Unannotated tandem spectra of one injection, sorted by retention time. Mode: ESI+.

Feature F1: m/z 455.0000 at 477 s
# Product m/z  Relative intensity
438.1290  179
437.1919  769
436.2995  227
425.1978  999
419.2073  111
411.2148  150
395.1847  782
375.0783  288
361.0309  202
341.1837  167

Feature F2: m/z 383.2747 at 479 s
# Product m/z  Relative intensity
365.1782  52
337.1992  56
313.1432  480
291.1377  20
269.1360  999
247.1311  115
209.0328  250
165.0401  280

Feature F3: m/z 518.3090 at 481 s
# Product m/z  Relative intensity
509.9750  205
509.2178  197
501.2632  970
500.2392  999
488.4254  208
483.2861  354
477.9769  212
476.9411  175
442.2073  631
431.3040  245

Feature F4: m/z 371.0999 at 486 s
# Product m/z  Relative intensity
355.0665  403
353.1735  185
301.1163  190
285.0081  999
233.1499  250
195.0975  136
166.0918  191
165.0873  380
151.0711  97
91.0569  151

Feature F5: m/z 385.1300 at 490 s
# Product m/z  Relative intensity
270.1743  228
269.1709  135
248.1692  65
220.9717  182
209.1131  47
202.9613  124
181.1189  81
166.0919  404
166.0801  72
165.0876  999

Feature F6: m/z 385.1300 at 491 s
# Product m/z  Relative intensity
367.2026  61
314.1743  71
313.1415  24
303.0315  999
270.1435  125
269.1569  66
220.9572  112
210.0771  26
209.0752  26
165.0488  36

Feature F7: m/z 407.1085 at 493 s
# Product m/z  Relative intensity
407.1092  662
325.0312  999
281.0417  67
242.9534  607
198.9638  247

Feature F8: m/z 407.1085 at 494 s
# Product m/z  Relative intensity
398.1353  69
390.2003  106
389.1850  530
379.1930  52
371.1711  70
361.2104  88
324.9973  999
313.0642  42
259.1542  50
242.9448  56

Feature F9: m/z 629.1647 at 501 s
# Product m/z  Relative intensity
611.3423  51
574.1156  45
573.1093  999
493.1389  55
449.1308  112
393.0741  327
342.2880  44
341.2747  44
180.9799  27

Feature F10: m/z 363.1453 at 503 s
# Product m/z  Relative intensity
344.9748  514
317.2095  72
307.1078  800
293.0850  83
269.0800  110
251.0456  999
233.1489  92
191.1059  99
151.0721  82
121.0279  116

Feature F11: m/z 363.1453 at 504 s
# Product m/z  Relative intensity
354.0806  63
346.2006  120
345.1093  933
335.2144  88
333.2750  71
327.0764  333
317.1154  97
307.0904  999
251.1494  68
247.0378  169

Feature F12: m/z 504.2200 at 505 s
# Product m/z  Relative intensity
495.7971  50
495.1136  67
487.2246  999
486.2955  286
469.1772  237
463.0255  47
443.7167  46
431.1393  313
413.2051  66
385.1714  62

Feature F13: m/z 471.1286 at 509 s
# Product m/z  Relative intensity
462.5082  156
454.1212  233
453.1900  999
452.2622  139
441.2280  492
425.2357  116
415.1344  104
411.3171  127
401.1813  244
371.1955  228

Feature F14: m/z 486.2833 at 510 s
# Product m/z  Relative intensity
472.1586  352
394.3784  339
372.2316  415
337.0115  350
263.0429  561
255.2616  358
238.0501  390
133.0638  397
119.0853  999
102.1272  453

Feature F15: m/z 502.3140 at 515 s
# Product m/z  Relative intensity
493.5342  215
485.2612  999
484.1886  668
472.2371  310
467.2407  96
459.1436  99
456.2386  105
442.2466  97
429.1917  131
361.2752  347

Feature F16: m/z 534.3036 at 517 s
# Product m/z  Relative intensity
526.0308  114
525.2948  179
517.2560  999
516.3671  703
515.4105  63
504.3176  56
499.3025  224
489.5052  85
475.2676  57
447.3145  57

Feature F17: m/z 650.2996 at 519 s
# Product m/z  Relative intensity
641.6844  223
633.3651  969
632.3693  999
615.2943  870
606.3377  267
587.3364  250
569.2681  243
541.3750  185
465.3695  212
439.1770  305

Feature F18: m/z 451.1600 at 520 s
# Product m/z  Relative intensity
437.1215  28
434.1743  82
433.1748  532
432.2297  23
415.1856  22
405.1013  48
395.0826  999
394.0986  70
387.1554  445
331.1006  32

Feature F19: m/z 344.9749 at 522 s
# Product m/z  Relative intensity
328.9567  131
328.1273  143
327.1514  999
326.2218  176
313.2513  63
309.1414  105
299.1417  91
289.0985  80
285.0976  118
273.1065  55

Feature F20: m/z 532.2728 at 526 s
# Product m/z  Relative intensity
515.8508  59
515.2188  999
514.2418  191
504.1631  59
497.2190  997
471.2670  55
459.2224  118
453.2146  76
441.1676  248
413.2227  68

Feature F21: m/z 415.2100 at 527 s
# Product m/z  Relative intensity
398.1662  72
397.2031  196
295.0887  288
279.1028  44
277.0645  75
247.0802  32
132.9721  58
126.9619  76
119.0531  999
91.0374  31

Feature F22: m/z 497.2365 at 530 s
# Product m/z  Relative intensity
480.2065  212
479.2438  789
478.2573  156
462.1890  71
461.2111  89
441.1996  668
397.2206  999
396.2346  162
395.1974  171
273.0744  361

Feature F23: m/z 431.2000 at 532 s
# Product m/z  Relative intensity
413.2122  999
320.9258  141
320.1368  116
319.0088  140
311.1313  186
267.1102  145
251.1238  250
223.1286  151
135.0557  127
119.0357  734

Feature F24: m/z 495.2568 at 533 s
# Product m/z  Relative intensity
478.1338  97
477.2353  962
453.8740  44
439.1323  76
395.2068  999
377.1873  79
347.2560  58
327.1402  67
277.1129  56
221.0533  272

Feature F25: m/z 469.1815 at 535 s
# Product m/z  Relative intensity
469.1777  782
452.2114  246
451.2047  999
425.1847  62
423.2779  112
413.2206  163
374.9728  110
355.0272  83
347.0989  110
319.0971  233

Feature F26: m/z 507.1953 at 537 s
# Product m/z  Relative intensity
490.1584  999
489.3822  120
477.2921  21
472.0161  115
451.1954  28
447.1429  24
445.2845  20
427.1469  404

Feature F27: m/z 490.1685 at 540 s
# Product m/z  Relative intensity
473.1851  441
472.2162  999
444.1881  315
431.1960  188
427.1631  273
413.1861  228
396.1611  301
339.9351  160
133.0183  190
119.0379  676

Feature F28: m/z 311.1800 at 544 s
# Product m/z  Relative intensity
294.1726  37
293.1436  999
283.1398  40
281.1907  40
279.1569  66
275.1665  61
265.1375  125
255.0885  156
251.1294  33
237.1116  31

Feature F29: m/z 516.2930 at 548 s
# Product m/z  Relative intensity
507.9396  156
507.0728  265
499.1797  999
498.2458  849
481.1813  392
473.2455  205
470.2487  171
460.2024  707
459.2212  418
429.2537  210

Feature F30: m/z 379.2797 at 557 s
# Product m/z  Relative intensity
362.1362  100
361.1892  303
351.3167  35
349.2507  94
343.1960  41
333.1994  153
309.1750  585
303.2208  159
265.1461  999
233.1180  53

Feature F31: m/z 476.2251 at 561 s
# Product m/z  Relative intensity
459.1982  999
458.3187  184
441.1735  69
420.2336  128
399.1656  95
382.1689  207
339.0442  75
265.0634  80
134.9984  126
119.0294  211

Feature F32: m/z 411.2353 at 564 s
# Product m/z  Relative intensity
393.2166  866
355.1523  395
317.0761  841
293.1230  453
265.0854  258
261.0878  237
243.0626  799
237.0808  335
210.1339  232
133.0199  999

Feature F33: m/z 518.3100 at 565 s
# Product m/z  Relative intensity
501.2645  999
500.3226  699
483.2554  425
472.2937  104
462.2954  216
461.3122  142
425.2249  96
413.1570  111
407.1462  103
377.2721  190

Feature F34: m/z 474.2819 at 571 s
# Product m/z  Relative intensity
457.2215  999
456.2492  917
439.2568  356
428.1678  482
415.2072  259
414.1783  137
411.2225  133
279.1281  135
133.0276  138
119.0481  131

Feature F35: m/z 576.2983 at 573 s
# Product m/z  Relative intensity
567.4368  119
559.2649  999
558.2744  866
546.2587  151
541.2593  991
540.3505  85
533.1477  113
530.2932  91
265.1907  163
237.1298  116

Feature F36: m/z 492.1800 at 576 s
# Product m/z  Relative intensity
483.5670  132
475.2393  999
474.2436  800
457.2888  247
446.2140  190
436.2233  111
429.2602  103
415.1684  136
298.1813  155
297.1237  106

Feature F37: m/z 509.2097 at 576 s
# Product m/z  Relative intensity
509.2112  769
453.1710  620
431.1902  40
424.1679  999
409.1427  49
272.0854  43
270.2053  41
226.1785  72
133.0638  47
119.0850  86

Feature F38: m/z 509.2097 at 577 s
# Product m/z  Relative intensity
500.8706  71
492.1985  999
491.2936  739
490.3898  120
481.2327  81
474.2269  264
473.3185  104
465.1254  106
453.1642  740
424.1720  359

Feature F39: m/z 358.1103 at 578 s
# Product m/z  Relative intensity
341.1317  141
340.1012  999
339.1902  47
312.1097  779
295.0862  505
294.1025  131
277.0905  138
269.0756  87
149.0103  81
133.0084  41

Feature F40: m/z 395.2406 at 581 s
# Product m/z  Relative intensity
377.1836  273
347.2019  104
339.1492  378
321.2001  46
295.1674  74
277.1348  400
221.0876  999
203.0696  59
201.0251  154
83.0525  46

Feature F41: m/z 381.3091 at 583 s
# Product m/z  Relative intensity
364.2409  959
363.2415  999
347.2071  116
346.2461  800
345.2207  61
335.1464  76
329.2073  105
328.2411  190
325.1685  34
311.1886  74

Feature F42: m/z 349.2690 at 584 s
# Product m/z  Relative intensity
331.1558  178
321.1147  34
317.0835  231
305.1908  117
303.1650  121
293.0713  23
279.1559  999
255.0304  24
235.1287  150
197.0472  47

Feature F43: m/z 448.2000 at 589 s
# Product m/z  Relative intensity
439.1069  143
432.1042  105
431.1938  999
430.2388  739
429.2929  96
413.2206  175
412.2771  54
402.2877  68
393.1068  54
235.0856  61

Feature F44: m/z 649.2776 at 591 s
# Product m/z  Relative intensity
632.3582  412
631.2378  274
614.2219  363
588.3096  136
576.2090  880
558.2062  999
532.2498  183
530.2104  515
514.2421  284
512.2042  426

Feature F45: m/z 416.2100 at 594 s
# Product m/z  Relative intensity
296.0919  47
295.0871  242
279.0814  29
277.0527  80
247.0457  37
133.0101  56
126.9883  89
120.0386  117
119.0715  999
91.0789  32

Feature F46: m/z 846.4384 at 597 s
# Product m/z  Relative intensity
828.5505  265
827.6341  168
811.5186  82
778.4991  118
766.4720  80
661.7618  763
545.4042  95
507.3807  126
432.3363  703
415.1953  999

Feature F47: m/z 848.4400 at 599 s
# Product m/z  Relative intensity
848.4378  653
831.3968  999
830.4471  734
829.5688  231
813.4617  684
785.4880  278
747.5546  392
663.5717  627
649.6402  354
416.2269  323

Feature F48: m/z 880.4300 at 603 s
# Product m/z  Relative intensity
863.5197  94
862.5350  271
850.5336  53
845.5456  190
844.7267  51
793.5251  45
695.5517  35
665.9349  193
665.2788  999
450.2314  260

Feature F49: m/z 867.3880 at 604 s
# Product m/z  Relative intensity
850.3389  90
849.2914  158
832.5789  49
831.6816  33
807.5317  35
682.6063  59
607.5876  40
585.4867  52
453.2303  106
437.1818  999

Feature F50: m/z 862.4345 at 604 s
# Product m/z  Relative intensity
845.4815  408
844.4707  814
834.5286  131
827.4773  999
826.6051  198
818.5743  130
816.3928  181
695.4457  264
677.6517  721
651.5803  308

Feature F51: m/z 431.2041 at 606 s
# Product m/z  Relative intensity
414.2416  20
413.1829  205
311.3057  28
297.0991  481
295.1766  22
281.1085  58
280.1112  38
279.1060  110
135.0350  999
119.0534  296

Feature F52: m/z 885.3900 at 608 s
# Product m/z  Relative intensity
868.4940  36
867.3383  73
625.5269  371
624.5298  43
603.6224  48
602.9736  30
455.1892  692
454.1837  999
453.1825  672
282.9758  150

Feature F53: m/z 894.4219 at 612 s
# Product m/z  Relative intensity
877.4762  999
876.4322  533
859.4985  529
760.3214  172
759.4762  157
709.5265  128
612.7212  199
611.8227  216
505.1945  111
464.1156  147

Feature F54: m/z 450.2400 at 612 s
# Product m/z  Relative intensity
447.2454  151
429.9522  135
394.0869  204
324.0699  141
233.1487  303
195.1371  421
134.0669  240
133.0639  999
119.0840  153
113.0592  591

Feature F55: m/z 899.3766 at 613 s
# Product m/z  Relative intensity
882.3084  346
881.3585  999
864.5005  241
855.4548  230
853.1955  205
797.4602  195
639.6161  423
601.2715  295
469.2635  255
453.2493  468

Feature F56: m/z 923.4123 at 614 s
# Product m/z  Relative intensity
905.5437  999
888.5471  354
887.3956  182
881.2396  188
870.1765  156
863.6751  244
775.3708  157
773.3328  517
663.4683  741
495.3222  206

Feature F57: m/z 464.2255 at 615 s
# Product m/z  Relative intensity
455.4139  109
447.2149  850
446.2077  539
429.2193  513
420.2652  96
418.3105  105
408.2657  114
394.3309  78
353.0476  999
247.1035  99

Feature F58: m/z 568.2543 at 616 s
# Product m/z  Relative intensity
560.0280  78
551.2596  266
550.3071  999
538.3702  53
533.3485  82
532.2903  245
434.1017  51
411.1983  38
138.0016  193
120.0517  51

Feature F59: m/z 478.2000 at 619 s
# Product m/z  Relative intensity
461.2136  428
460.2089  464
432.2003  999
415.1975  261
358.0786  170
281.1056  121
253.1073  155
251.0933  151
120.0396  373
119.0196  697

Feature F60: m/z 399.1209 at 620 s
# Product m/z  Relative intensity
399.1239  809
381.2080  999
363.1871  133
329.1086  170
299.1189  282
297.1550  321
249.0968  238
213.0332  201
187.1038  149
119.0525  365

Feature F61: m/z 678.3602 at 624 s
# Product m/z  Relative intensity
513.8529  39
362.3434  47
291.2303  236
247.2053  83
184.0725  999
181.1351  41
177.1116  75
133.0851  280
121.0626  50
94.8603  43

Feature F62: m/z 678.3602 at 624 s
# Product m/z  Relative intensity
661.4713  999
660.5512  102
643.4297  45
617.4468  20
493.2568  142
335.2622  21
291.2773  22
184.0286  103

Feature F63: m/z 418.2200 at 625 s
# Product m/z  Relative intensity
418.2244  112
383.1464  81
301.0684  67
285.0746  116
283.0598  65
209.1165  51
135.0798  35
121.0915  225
120.0883  981
119.0850  999

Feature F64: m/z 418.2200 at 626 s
# Product m/z  Relative intensity
401.1905  984
400.3146  999
383.1590  707
298.1142  249
297.0956  206
267.0970  245
209.1146  106
121.0214  297
120.0322  820
119.0371  787

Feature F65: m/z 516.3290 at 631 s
# Product m/z  Relative intensity
516.3357  128
499.2730  999
498.2494  262
486.2965  97
481.2696  153
460.2323  70
416.1064  54
415.3138  130
375.2570  127
138.0658  55

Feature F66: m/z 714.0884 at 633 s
# Product m/z  Relative intensity
697.0620  999
638.2711  56
616.0984  98
551.6007  52
334.0300  53
254.9351  55
246.8802  50
233.0258  207
155.0088  80
96.8898  54

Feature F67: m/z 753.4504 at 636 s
# Product m/z  Relative intensity
753.4578  865
736.5093  657
735.2498  358
723.5250  105
693.4261  775
437.2460  138
339.2016  999
293.1897  358
279.2117  91
233.1488  174

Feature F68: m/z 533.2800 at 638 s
# Product m/z  Relative intensity
413.2216  530
412.2047  999
411.2032  327
398.2220  581
308.1170  599
307.1093  514
236.1412  640
235.1401  520
133.0211  391
119.0640  468

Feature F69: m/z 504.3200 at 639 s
# Product m/z  Relative intensity
487.2579  999
486.2909  207
469.2150  225
459.2896  51
458.1717  38
430.2605  47
419.2290  66
417.1516  35
416.2523  37
415.2108  206

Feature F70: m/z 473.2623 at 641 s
# Product m/z  Relative intensity
399.1771  130
395.2152  86
329.0998  285
319.2221  536
301.2124  521
233.1489  127
231.1329  110
211.0064  68
133.0642  93
119.0850  999

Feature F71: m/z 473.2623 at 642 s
# Product m/z  Relative intensity
456.2141  999
455.2655  508
437.2490  69
427.1538  297
417.2555  101
413.2910  93
403.1482  222
399.1614  523
385.1785  72
119.0394  89

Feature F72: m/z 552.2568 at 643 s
# Product m/z  Relative intensity
544.0782  37
543.4218  147
535.2670  197
534.2686  999
517.2715  63
516.2619  112
479.3133  34
415.2903  105
137.9681  399
119.9976  143

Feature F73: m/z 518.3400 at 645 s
# Product m/z  Relative intensity
501.2452  999
500.3381  473
499.6799  48
483.2316  856
474.2695  50
472.3409  86
462.2496  41
442.2532  57
415.2898  126
377.2821  73

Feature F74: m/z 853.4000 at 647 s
# Product m/z  Relative intensity
836.4600  107
835.4901  71
834.5456  26
793.5823  26
667.5566  24
654.5958  62
653.6013  30
439.1911  693
438.1953  999
437.1921  709

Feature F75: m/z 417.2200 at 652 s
# Product m/z  Relative intensity
417.2208  32
121.0915  167
120.0883  671
119.0849  999

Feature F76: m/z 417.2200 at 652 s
# Product m/z  Relative intensity
297.0958  266
296.1026  185
295.0728  45
279.0738  86
278.0855  46
133.0151  56
127.0040  69
121.0602  190
120.0531  707
119.0636  999

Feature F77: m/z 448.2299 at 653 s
# Product m/z  Relative intensity
432.1260  48
431.2130  999
430.3100  130
417.2674  25
413.2963  54
404.3649  22
392.1132  315
391.1242  96
377.3533  35
297.1607  23

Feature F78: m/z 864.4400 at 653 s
# Product m/z  Relative intensity
847.6295  999
846.5281  333
829.5513  155
828.5776  51
820.6057  77
804.5636  63
763.5424  80
679.6199  421
653.6781  397
563.6518  66

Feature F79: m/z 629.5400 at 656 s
# Product m/z  Relative intensity
612.2314  237
611.3052  77
586.7516  169
345.2904  310
343.2843  331
342.2968  781
341.3024  999
289.1980  80
271.2085  81
267.2276  71

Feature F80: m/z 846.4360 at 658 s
# Product m/z  Relative intensity
829.6238  82
828.2886  59
755.4326  62
729.5706  60
661.7148  146
564.4309  49
432.2421  999
416.0789  50
415.2103  961
397.1999  73

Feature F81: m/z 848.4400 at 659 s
# Product m/z  Relative intensity
831.6688  416
830.5857  496
813.4388  835
747.6151  999
434.3305  289
433.2839  527
432.3263  395
417.2644  290
416.2822  376
221.9590  278

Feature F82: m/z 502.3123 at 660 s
# Product m/z  Relative intensity
485.3153  999
484.3228  122
483.3713  28
467.2692  36
429.1615  108
428.2035  24
415.2119  77
373.1018  44
361.2869  29

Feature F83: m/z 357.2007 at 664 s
# Product m/z  Relative intensity
339.1313  232
284.0488  108
266.0418  814
241.0232  85
238.0408  166
223.0216  205
213.0363  999
195.0292  829
184.0292  823
126.0307  134

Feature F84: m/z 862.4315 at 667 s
# Product m/z  Relative intensity
845.5259  115
844.5164  489
827.5204  532
775.5969  244
735.8811  106
678.4969  106
677.5766  999
655.6730  119
651.6371  354
208.0517  154

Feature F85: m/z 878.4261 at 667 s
# Product m/z  Relative intensity
861.4854  731
860.4692  999
843.4319  464
822.5203  245
815.4312  328
791.6501  351
744.4210  614
705.3916  218
693.5980  333
577.6260  720

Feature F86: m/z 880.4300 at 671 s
# Product m/z  Relative intensity
863.4371  340
862.4779  999
850.5165  186
845.5264  612
836.3531  174
834.3446  130
793.5193  998
782.6309  125
620.9884  127
619.4918  115

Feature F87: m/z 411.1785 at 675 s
# Product m/z  Relative intensity
393.2408  360
392.3530  82
375.2713  61
365.2385  76
277.1101  202
261.1118  467
243.0868  316
215.0833  101
133.0439  999
111.0303  108

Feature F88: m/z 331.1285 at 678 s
# Product m/z  Relative intensity
313.1499  282
312.1812  76
285.1625  43
275.0574  999
231.0407  353
227.0131  72
181.0129  56
174.9628  549
101.0236  36
83.0607  86

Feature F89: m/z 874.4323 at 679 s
# Product m/z  Relative intensity
857.5435  999
856.4827  354
839.4986  334
787.6106  197
741.3578  886
740.4288  192
689.6865  839
614.6753  432
559.3660  288
283.0542  209

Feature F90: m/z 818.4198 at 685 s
# Product m/z  Relative intensity
801.4720  999
800.5575  143
783.3419  136
729.4500  121
633.6018  672
632.6320  57
631.5527  51
619.6000  62
601.4232  42
401.2728  54

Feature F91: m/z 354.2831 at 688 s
# Product m/z  Relative intensity
337.1545  484
175.0549  797
103.0922  999

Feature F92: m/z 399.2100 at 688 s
# Product m/z  Relative intensity
381.2020  201
353.1834  35
329.1536  45
299.1436  87
279.0993  336
263.1272  122
261.1035  193
132.9955  55
129.0216  71
119.0551  999

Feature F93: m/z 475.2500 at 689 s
# Product m/z  Relative intensity
419.2275  108
363.1694  682
307.1078  358
151.0756  127
135.0794  92
134.0674  473
133.0641  979
120.0882  101
119.0850  999
91.0573  80

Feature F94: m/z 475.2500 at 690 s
# Product m/z  Relative intensity
458.2172  406
457.2415  136
419.2233  999
416.2160  119
415.2103  26
363.1712  116
323.1363  29
321.1307  29
134.0087  28
133.0050  73

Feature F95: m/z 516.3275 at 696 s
# Product m/z  Relative intensity
507.5630  25
499.3081  999
498.4024  100
481.2240  31
457.1972  57
443.2224  442
373.1393  136
305.1539  37

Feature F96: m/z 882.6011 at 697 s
# Product m/z  Relative intensity
865.4193  759
864.4381  999
847.4675  394
839.4520  211
829.5227  165
795.5752  865
697.6335  170
622.5175  556
287.0206  194
283.0137  182

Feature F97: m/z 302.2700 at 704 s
# Product m/z  Relative intensity
285.1317  205
284.1786  916
283.1398  141
274.2289  108
256.1930  660
255.2214  109
246.0923  114
197.1371  999
120.0426  335
106.0739  90

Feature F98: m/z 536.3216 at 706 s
# Product m/z  Relative intensity
520.9154  293
460.9492  48
415.0348  91
344.9740  68
299.0603  282
281.0500  165
184.0725  80
157.0858  48
149.0442  118
115.0748  999

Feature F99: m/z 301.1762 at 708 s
# Product m/z  Relative intensity
284.2515  46
283.1434  999
282.2082  91
273.1780  146
265.1490  82
259.1302  81
255.1616  335
245.0829  160
243.1333  43
241.1039  58

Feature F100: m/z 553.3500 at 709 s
# Product m/z  Relative intensity
536.9225  59
536.3069  999
535.3552  265
523.2828  68
507.2278  43
483.2909  44
312.1757  145
311.1387  95
266.1436  733
265.1379  672

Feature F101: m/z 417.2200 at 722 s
# Product m/z  Relative intensity
400.2290  65
399.2260  295
297.0916  269
296.0976  185
279.0940  90
133.0341  65
126.9562  71
121.0583  203
120.0493  761
119.0448  999

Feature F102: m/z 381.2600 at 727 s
# Product m/z  Relative intensity
364.1850  223
363.2081  999
362.2461  139
345.2086  153
335.1988  245
325.1297  151
321.1755  117
280.1151  365
279.1276  183
185.0464  408

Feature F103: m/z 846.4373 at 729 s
# Product m/z  Relative intensity
704.8362  147
661.6053  267
334.8766  157
297.9612  157
265.2690  337
264.2666  527
236.0279  999
207.9960  189
184.0723  309
120.9658  199

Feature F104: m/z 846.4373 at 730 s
# Product m/z  Relative intensity
829.5339  253
828.6236  335
811.5831  235
759.5821  92
731.5861  111
661.6597  999
660.7512  119
564.2672  148
562.1983  90
503.5535  94

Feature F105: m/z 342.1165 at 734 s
# Product m/z  Relative intensity
324.1660  811
323.1808  566
266.0692  244
265.0911  335
235.0855  219
151.0453  453
133.0126  999
116.0179  459
98.0283  581
97.0317  463

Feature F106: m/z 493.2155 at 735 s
# Product m/z  Relative intensity
325.1786  175
267.1477  32
247.1431  41
209.1162  388
191.1061  39
184.0725  43
173.0953  132
135.0798  999
120.0802  29
107.0487  36

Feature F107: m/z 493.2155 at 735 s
# Product m/z  Relative intensity
484.8625  195
476.2283  857
475.2879  934
465.2881  627
457.2587  230
394.1986  256
327.1843  472
325.1609  999
209.0484  741
135.0144  818

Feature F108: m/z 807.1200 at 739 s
# Product m/z  Relative intensity
790.0908  999
726.1302  191
633.0964  482
632.0914  115
569.1359  231
234.0291  91
233.0254  280
197.0703  77
185.0591  134
184.0725  915

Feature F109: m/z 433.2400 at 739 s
# Product m/z  Relative intensity
313.2128  44
259.1685  67
253.1329  38
192.1101  36
191.1061  41
173.0801  43
165.0653  78
133.0643  38
119.0851  999
98.9839  294

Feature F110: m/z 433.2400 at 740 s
# Product m/z  Relative intensity
416.2071  999
415.2454  736
398.2094  164
377.1172  203
359.2193  256
322.9823  204
320.9012  300
283.1288  167
253.1194  153
119.0464  242

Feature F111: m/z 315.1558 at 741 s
# Product m/z  Relative intensity
298.1113  78
297.1493  994
296.2132  88
287.1570  207
279.1534  97
273.1221  85
269.1461  372
259.0699  999
241.1006  91
215.0710  90

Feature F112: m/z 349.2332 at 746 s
# Product m/z  Relative intensity
349.2346  23
331.2154  160
321.2122  62
319.2113  50
279.1392  999
261.0892  29
249.1163  622
221.1574  20

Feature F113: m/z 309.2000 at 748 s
# Product m/z  Relative intensity
302.3231  60
277.1765  76
253.1421  693
221.1161  999
193.1216  135
115.9494  56
115.0382  278

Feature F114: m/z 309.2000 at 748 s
# Product m/z  Relative intensity
291.2238  340
281.1800  60
277.1572  506
263.2306  70
253.0985  999
227.2737  57
221.0923  527
161.0809  26
150.9888  30
115.0327  58

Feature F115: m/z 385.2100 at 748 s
# Product m/z  Relative intensity
385.2092  280
349.2328  999
331.2225  51
285.1213  229
279.1552  119
249.1448  231
221.1499  25

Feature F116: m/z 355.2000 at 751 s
# Product m/z  Relative intensity
355.1987  40
319.2225  676
291.2279  63
285.1214  39
267.1551  24
249.1447  574
221.1499  999
215.0432  73
179.0668  116
167.0668  42

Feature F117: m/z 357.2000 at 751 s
# Product m/z  Relative intensity
357.1965  195
321.2288  56
320.2259  107
319.2225  999
291.2279  44
287.1182  68
250.1482  45
249.1448  494
221.1499  460
217.0402  75

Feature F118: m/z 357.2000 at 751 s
# Product m/z  Relative intensity
339.2112  30
321.2169  72
320.2349  175
319.2337  999
287.1340  120
249.1540  27

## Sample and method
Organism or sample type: Homo sapiens
Mass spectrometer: LTQ Orbitrap Velos
Preparation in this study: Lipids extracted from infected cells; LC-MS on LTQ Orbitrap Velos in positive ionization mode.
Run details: strain: 2B4; material: cells; dose: MOI 5; time: 48 h post-infection; treatment: icSARS-CoV infection; method: lipidomics, positive ionization, LTQ Orbitrap Velos
Title: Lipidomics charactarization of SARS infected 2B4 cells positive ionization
